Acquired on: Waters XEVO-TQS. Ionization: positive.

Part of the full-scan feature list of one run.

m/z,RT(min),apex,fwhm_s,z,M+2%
221.034,1.21,3.6e6,24,-,-
127.025,1.21,3.3e6,31,-,-
150.016,1.21,3.1e6,67,-,-
118.316,1.21,3.0e6,14,-,-
220.778,1.21,2.8e6,18,-,-
101.088,1.21,2.6e6,57,-,-
220.714,1.21,2.3e6,14,-,-
140.986,1.21,2.2e6,14,-,-
147.903,1.24,5.0e6,18,-,-
223.724,1.24,4.2e6,43,-,-
83.796,1.24,4.1e6,45,-,-
83.924,1.24,3.5e6,49,-,-
101.216,1.24,2.9e6,47,-,-
85.974,1.24,2.8e6,14,-,-
142.651,1.24,2.7e6,37,-,-
156.932,1.24,2.6e6,14,-,-
127.153,1.24,2.6e6,16,-,-
101.024,1.24,2.5e6,61,-,-
224.172,1.27,7.4e6,39,-,-
224.108,1.27,6.5e6,39,-,-
126.129,1.27,5.5e6,45,-,-
224.300,1.27,5.4e6,47,-,-
126.321,1.27,5.0e6,29,-,-
223.852,1.27,4.8e6,43,-,-
223.788,1.27,4.7e6,61,-,-
224.492,1.27,4.6e6,51,-,-
85.141,1.27,3.8e6,53,-,-
224.556,1.27,3.7e6,14,-,-
295.634,1.27,3.6e6,51,-,-
87.639,1.27,2.9e6,67,-,-
128.690,1.27,2.9e6,61,-,-
222.763,1.27,2.9e6,14,-,-
126.897,1.27,2.5e6,14,-,-
224.044,1.31,5.5e6,53,-,-
224.428,1.31,5.1e6,45,-,-
220.906,1.31,3.2e6,29,-,-
100.832,1.31,2.9e6,18,-,-
221.227,1.31,2.8e6,29,-,-
126.449,1.31,2.4e6,12,-,-
158.149,1.31,2.2e6,18,-,-
128.114,1.34,4.2e6,80,-,-
195.099,1.34,4.0e6,12,-,-
221.163,1.34,3.3e6,14,-,-
149.888,1.34,3.3e6,92,-,-
220.650,1.34,2.8e6,16,-,-
296.083,1.34,2.5e6,18,-,-
158.085,1.34,2.4e6,20,-,-
126.065,1.38,4.2e6,49,-,-
126.257,1.38,3.9e6,18,-,-
189.976,1.38,3.3e6,18,-,-
179.154,1.38,3.1e6,35,-,-
126.193,1.38,3.1e6,20,-,-
127.730,1.38,2.7e6,14,-,-
128.626,1.38,2.6e6,14,-,-
127.218,1.38,2.4e6,14,-,-
134.198,1.38,2.1e6,10,-,-
128.306,1.41,4.0e6,86,-,-
195.035,1.41,3.7e6,12,-,-
199.070,1.41,3.5e6,112,-,-
219.177,1.41,3.0e6,18,-,-
178.578,1.41,2.6e6,22,-,-
223.020,1.41,2.2e6,16,-,-
223.916,1.44,6.1e6,43,-,-
112.232,1.44,3.7e6,12,-,-
110.631,1.44,3.7e6,98,-,-
181.908,1.44,3.7e6,57,-,-
112.936,1.44,3.5e6,8,-,-
221.098,1.44,3.4e6,27,-,-
171.533,1.44,3.4e6,51,-,-
113.128,1.44,3.1e6,10,-,-
143.356,1.44,3.0e6,16,-,-
221.931,1.44,2.8e6,18,-,-
133.942,1.44,2.8e6,10,-,-
127.986,1.48,4.6e6,73,-,-
150.272,1.48,4.2e6,18,-,-
125.937,1.48,3.3e6,47,-,-
121.774,1.48,3.1e6,31,-,-
127.089,1.48,2.8e6,33,-,-
128.498,1.48,2.7e6,12,-,-
116.971,1.48,2.3e6,8,-,-
178.706,1.51,3.2e6,24,-,-
225.133,1.51,2.2e6,14,-,-
239.349,1.55,5.9e6,14,-,-
100.960,1.55,4.0e6,29,-,-
113.769,1.55,3.3e6,10,-,-
142.715,1.55,3.1e6,12,-,-
143.996,1.55,3.0e6,57,-,-
219.113,1.55,2.4e6,24,-,-
114.089,1.58,4.4e6,33,-,-
113.961,1.58,4.0e6,41,-,-
114.281,1.58,3.8e6,18,-,-
121.902,1.58,3.6e6,22,-,-
114.153,1.58,3.6e6,65,-,-
129.075,1.58,3.3e6,88,-,-
199.326,1.58,3.1e6,14,-,-
222.379,1.58,2.7e6,10,-,-
149.440,1.58,2.5e6,31,-,-
222.827,1.58,2.1e6,18,-,-
114.217,1.61,4.2e6,80,-,-
113.897,1.61,3.8e6,57,-,-
222.315,1.61,3.4e6,61,-,-
181.844,1.61,3.4e6,63,-,-
182.292,1.61,2.8e6,43,-,-
227.246,1.65,1.8e7,10,-,-
227.054,1.65,1.5e7,10,-,-
226.990,1.65,1.5e7,10,-,-
227.374,1.65,1.4e7,10,-,-
227.438,1.65,1.4e7,10,-,-
227.118,1.65,1.3e7,10,-,-
226.926,1.65,1.3e7,10,-,-
227.182,1.65,1.3e7,10,-,-
226.862,1.65,1.2e7,10,-,-
227.310,1.65,1.2e7,10,-,-
226.798,1.65,1.1e7,12,-,-
226.734,1.65,1.0e7,10,-,-
227.566,1.65,9.4e6,8,-,-
227.630,1.65,7.9e6,10,-,-
227.694,1.65,6.2e6,8,-,-
226.670,1.65,5.5e6,10,-,-
227.758,1.65,4.2e6,16,-,-
149.952,1.65,3.7e6,77,-,-
222.443,1.65,3.4e6,20,-,-
177.553,1.65,2.9e6,75,-,-
218.729,1.65,2.5e6,14,-,-
134.134,1.65,2.2e6,18,-,-
283.084,1.68,9.3e6,8,-,-
227.502,1.68,8.9e6,14,-,-
235.058,1.68,3.2e6,57,-,-
223.340,1.68,2.5e6,16,-,-
195.099,1.72,5.6e6,35,-,-
194.907,1.72,5.0e6,18,-,-
113.833,1.72,3.7e6,59,-,-
113.705,1.72,3.7e6,27,-,-
177.425,1.72,3.3e6,29,-,-
195.548,1.72,2.7e6,14,-,-
182.356,1.72,2.6e6,14,-,-
194.395,1.72,2.6e6,63,-,-
158.341,1.72,2.4e6,18,-,-
222.571,1.72,2.3e6,14,-,-
195.228,1.75,7.0e6,16,-,-
195.164,1.75,6.6e6,18,-,-
195.035,1.75,6.1e6,10,-,-
195.292,1.75,5.8e6,14,-,-
194.779,1.75,5.7e6,10,-,-
195.356,1.75,5.0e6,16,-,-
194.715,1.75,4.6e6,14,-,-
194.843,1.75,4.5e6,12,-,-
195.484,1.75,4.4e6,12,-,-
195.420,1.75,3.5e6,22,-,-
114.025,1.75,3.3e6,41,-,-
194.587,1.75,3.2e6,24,-,-
121.838,1.75,2.9e6,24,-,-
144.316,1.78,1.3e7,82,-,-
144.188,1.78,5.0e6,88,-,-
194.971,1.78,4.8e6,33,-,-
238.388,1.78,4.1e6,69,-,-
194.011,1.78,3.8e6,104,-,-
122.030,1.78,3.5e6,45,-,-
193.819,1.78,3.2e6,53,-,-
236.595,1.78,3.0e6,29,-,-
130.356,1.78,2.9e6,16,-,-
143.228,1.78,2.8e6,18,-,-
237.107,1.78,2.6e6,14,-,-
238.452,1.78,2.5e6,61,-,-
327.010,1.82,1.0e7,8,-,-
344.234,1.82,1.0e7,10,-,-
327.138,1.82,8.4e6,8,-,-
344.042,1.82,7.4e6,12,-,-
327.394,1.82,6.6e6,8,-,-
326.818,1.82,5.4e6,31,-,-
144.124,1.82,4.1e6,145,-,-
179.218,1.82,2.9e6,14,-,-
295.763,1.82,2.9e6,20,-,-
121.710,1.82,2.6e6,53,-,-
311.194,1.82,2.6e6,20,-,-
100.448,1.82,2.6e6,29,-,-
237.171,1.82,2.5e6,12,-,-
142.972,1.82,2.5e6,14,-,-
146.430,1.85,2.5e7,88,-,-
344.298,1.85,9.7e6,12,-,-
146.174,1.85,9.3e6,124,-,-
145.982,1.85,9.0e6,98,-,-
148.287,1.85,4.2e6,104,-,-
326.754,1.85,3.7e6,29,-,-
150.208,1.85,3.7e6,31,-,-
199.006,1.85,3.5e6,16,-,-
235.122,1.85,2.9e6,29,-,-
181.267,1.85,2.3e6,10,-,-
145.661,1.89,9.7e6,94,-,-
147.583,1.89,5.4e6,84,-,-
176.913,1.89,4.2e6,98,-,-
171.597,1.89,3.3e6,16,-,-
144.060,1.89,3.2e6,57,-,-
198.878,1.89,2.8e6,14,-,-
194.139,1.92,4.4e6,33,-,-
148.223,1.92,4.4e6,145,-,-
147.775,1.92,4.4e6,120,-,-
193.755,1.92,2.2e6,41,-,-
114.409,1.92,2.0e6,12,-,-
281.227,1.95,3.5e6,98,-,-
193.947,1.95,3.5e6,61,-,-
280.907,1.95,3.1e6,35,-,-
148.415,1.95,2.9e6,51,-,-
234.802,1.95,2.6e6,14,-,-
171.725,1.95,2.5e6,27,-,-
179.026,1.95,2.1e6,16,-,-
148.479,1.95,2.0e6,22,-,-
147.967,1.99,4.9e6,82,-,-
199.390,1.99,3.5e6,31,-,-
128.755,1.99,2.8e6,22,-,-
158.405,1.99,2.0e6,10,-,-
148.351,2.02,3.6e6,96,-,-
73.613,2.02,3.4e6,59,-,-
111.207,2.02,3.1e6,14,-,-
171.982,2.02,2.6e6,14,-,-
147.519,2.06,9.2e6,114,-,-
147.647,2.06,5.8e6,124,-,-
148.031,2.06,4.5e6,120,-,-
278.346,2.06,3.7e6,92,-,-
146.366,2.09,1.4e7,96,-,-
432.402,2.09,1.2e7,6,-,-
432.082,2.09,1.1e7,6,-,-
432.466,2.09,1.0e7,6,-,-
432.146,2.09,9.2e6,10,-,-
431.954,2.09,8.7e6,14,-,-
432.274,2.09,8.6e6,6,-,-
432.786,2.09,8.4e6,8,-,-
432.018,2.09,7.7e6,8,-,-
432.658,2.09,7.7e6,6,-,-
217.192,2.09,3.2e6,14,-,-
219.113,2.09,3.0e6,43,-,-
199.262,2.09,2.9e6,14,-,-
310.874,2.09,2.6e6,18,-,-
225.133,2.09,2.1e6,10,-,-
148.159,2.12,6.0e6,37,-,-
294.482,2.12,5.1e6,22,-,-
147.839,2.12,4.9e6,104,-,-
199.198,2.12,3.6e6,206,-,-
198.942,2.12,3.4e6,45,-,-
130.035,2.12,3.1e6,16,-,-
216.936,2.12,3.1e6,14,-,-
221.867,2.12,3.0e6,16,-,-
221.675,2.12,2.8e6,31,-,-
181.203,2.12,2.6e6,29,-,-
221.034,2.12,2.5e6,8,-,-
282.892,2.12,2.3e6,10,-,-
285.005,2.12,2.2e6,12,-,-
146.046,2.16,8.8e6,92,-,-
194.331,2.16,3.7e6,108,-,-
293.714,2.16,3.5e6,27,-,-
194.075,2.16,3.4e6,86,-,-
194.203,2.16,3.4e6,41,-,-
117.867,2.16,3.2e6,14,-,-
193.691,2.16,3.1e6,37,-,-
221.803,2.16,3.0e6,45,-,-
161.415,2.16,2.5e6,12,-,-
194.523,2.16,2.4e6,16,-,-
145.597,2.19,9.8e6,108,-,-
148.095,2.19,4.1e6,165,-,-
236.659,2.19,3.5e6,22,-,-
194.267,2.19,3.4e6,75,-,-
280.971,2.19,3.1e6,10,-,-
236.915,2.19,2.7e6,12,-,-
239.028,2.19,2.6e6,39,-,-
144.445,2.23,6.3e7,90,-,-
147.390,2.23,3.5e7,86,-,-
145.918,2.23,1.0e7,88,-,-
145.725,2.23,9.2e6,98,-,-
144.252,2.23,8.2e6,110,-,-
148.479,2.23,3.2e6,10,-,-
193.883,2.23,2.6e6,53,-,-
311.130,2.23,2.3e6,16,-,-
237.107,2.23,2.2e6,12,-,-
327.010,2.23,2.0e6,14,-,-
149.376,2.26,3.8e6,51,-,-
223.212,2.26,3.0e6,18,-,-
295.955,2.26,2.6e6,18,-,-
223.020,2.26,2.0e6,31,-,-
520.182,2.29,1.3e7,6,-,-
148.927,2.29,9.5e6,12,-,-
148.991,2.29,7.8e6,12,-,-
148.799,2.29,7.5e6,16,-,-
148.607,2.29,5.0e6,45,-,-
148.543,2.29,4.4e6,16,-,-
326.882,2.29,3.2e6,35,-,-
237.043,2.29,3.2e6,31,-,-
87.639,2.29,2.8e6,33,-,-
150.336,2.29,2.8e6,22,-,-
109.158,2.29,2.7e6,10,-,-
327.266,2.29,2.5e6,8,-,-
109.094,2.29,2.4e6,8,-,-
324.961,2.29,2.3e6,31,-,-
146.302,2.33,1.2e7,92,-,-
172.110,2.33,4.0e6,18,-,-
237.364,2.33,3.5e6,131,-,-
233.329,2.33,3.2e6,73,-,-
181.075,2.33,2.9e6,24,-,-
453.275,2.36,1.7e7,8,-,-
453.531,2.36,1.7e7,14,-,-
453.403,2.36,1.5e7,6,-,-
452.955,2.36,1.4e7,6,-,-
453.083,2.36,1.2e7,6,-,-
453.019,2.36,1.2e7,12,-,-
453.467,2.36,1.2e7,12,-,-
452.891,2.36,1.1e7,12,-,-
294.546,2.36,3.9e6,218,-,-
216.936,2.36,3.6e6,82,-,-
216.808,2.36,3.2e6,33,-,-
238.964,2.36,3.1e6,14,-,-
311.066,2.36,2.8e6,33,-,-
216.872,2.36,2.7e6,12,-,-
221.739,2.36,2.6e6,24,-,-
223.916,2.36,2.5e6,27,-,-
172.302,2.36,1.9e6,12,-,-
311.450,2.36,1.8e6,14,-,-
278.282,2.40,3.6e6,45,-,-
217.320,2.40,3.2e6,18,-,-
217.000,2.40,3.0e6,67,-,-
234.674,2.40,2.9e6,20,-,-
128.883,2.40,2.8e6,12,-,-
236.723,2.40,2.6e6,27,-,-
217.128,2.43,3.8e6,67,-,-
181.011,2.43,2.5e6,29,-,-
143.868,2.43,2.2e6,18,-,-
326.690,2.43,2.1e6,18,-,-
239.349,2.43,2.1e6,53,-,-
226.670,2.46,8.3e6,10,-,-
118.060,2.46,3.4e6,29,-,-
170.701,2.46,3.1e6,20,-,-
114.025,2.46,2.7e6,20,-,-
222.315,2.46,2.6e6,55,-,-
198.750,2.46,2.5e6,27,-,-
239.285,2.46,2.4e6,37,-,-
282.828,2.46,2.3e6,27,-,-
227.566,2.50,4.0e6,92,-,-
236.595,2.50,3.0e6,41,-,-
322.912,2.50,2.9e6,18,-,-
219.241,2.50,2.7e6,31,-,-
239.221,2.50,2.6e6,18,-,-
181.331,2.50,2.3e6,31,-,-
158.021,2.50,2.2e6,31,-,-
222.635,2.50,2.1e6,22,-,-
224.172,2.50,1.9e6,8,-,-
74.446,2.53,3.0e6,12,-,-
194.395,2.53,2.1e6,16,-,-
238.900,2.53,1.9e6,31,-,-
114.281,2.57,3.8e6,73,-,-
150.016,2.57,3.6e6,71,-,-
234.994,2.57,2.8e6,112,-,-
194.971,2.57,2.4e6,39,-,-
237.428,2.60,3.9e6,126,-,-
87.703,2.60,3.2e6,135,-,-
218.857,2.60,2.4e6,24,-,-
652.070,2.63,1.3e7,6,-,-
327.010,2.63,3.6e6,18,-,-
193.691,2.63,3.3e6,16,-,-
235.186,2.63,3.2e6,155,-,-
217.064,2.63,2.7e6,31,-,-
237.107,2.63,2.7e6,29,-,-
216.744,2.63,2.6e6,18,-,-
217.384,2.63,2.3e6,12,-,-
193.819,2.63,2.2e6,22,-,-
322.784,2.63,2.2e6,20,-,-
217.192,2.67,3.6e6,43,-,-
113.961,2.67,3.1e6,24,-,-
87.639,2.67,2.7e6,47,-,-
178.642,2.67,2.7e6,14,-,-
281.547,2.67,2.7e6,14,-,-
194.523,2.67,2.6e6,16,-,-
283.084,2.67,2.6e6,12,-,-
324.897,2.70,3.3e6,20,-,-
195.164,2.70,3.2e6,35,-,-
118.124,2.70,3.1e6,33,-,-
113.833,2.70,3.1e6,47,-,-
114.153,2.70,2.8e6,37,-,-
283.276,2.70,2.4e6,24,-,-
199.518,2.70,2.0e6,14,-,-
113.897,2.74,3.5e6,31,-,-
237.235,2.74,3.4e6,59,-,-
234.866,2.74,2.8e6,39,-,-
177.361,2.74,2.5e6,35,-,-
237.556,2.77,5.4e6,86,-,-
234.802,2.77,2.8e6,41,-,-
234.610,2.77,2.7e6,20,-,-
236.659,2.77,2.7e6,20,-,-
195.292,2.77,2.4e6,43,-,-
195.099,2.77,2.4e6,14,-,-
326.690,2.77,2.2e6,18,-,-
194.843,2.77,2.1e6,18,-,-
177.105,2.80,3.3e6,147,-,-
222.443,2.80,3.1e6,73,-,-
281.419,2.80,2.8e6,29,-,-
216.808,2.80,2.3e6,20,-,-
237.171,2.80,2.2e6,20,-,-
198.750,2.80,2.0e6,67,-,-
182.420,2.84,1.2e7,10,-,-
182.292,2.84,1.1e7,14,-,-
182.548,2.84,9.5e6,10,-,-
222.763,2.84,2.9e6,37,-,-
327.202,2.84,2.7e6,18,-,-
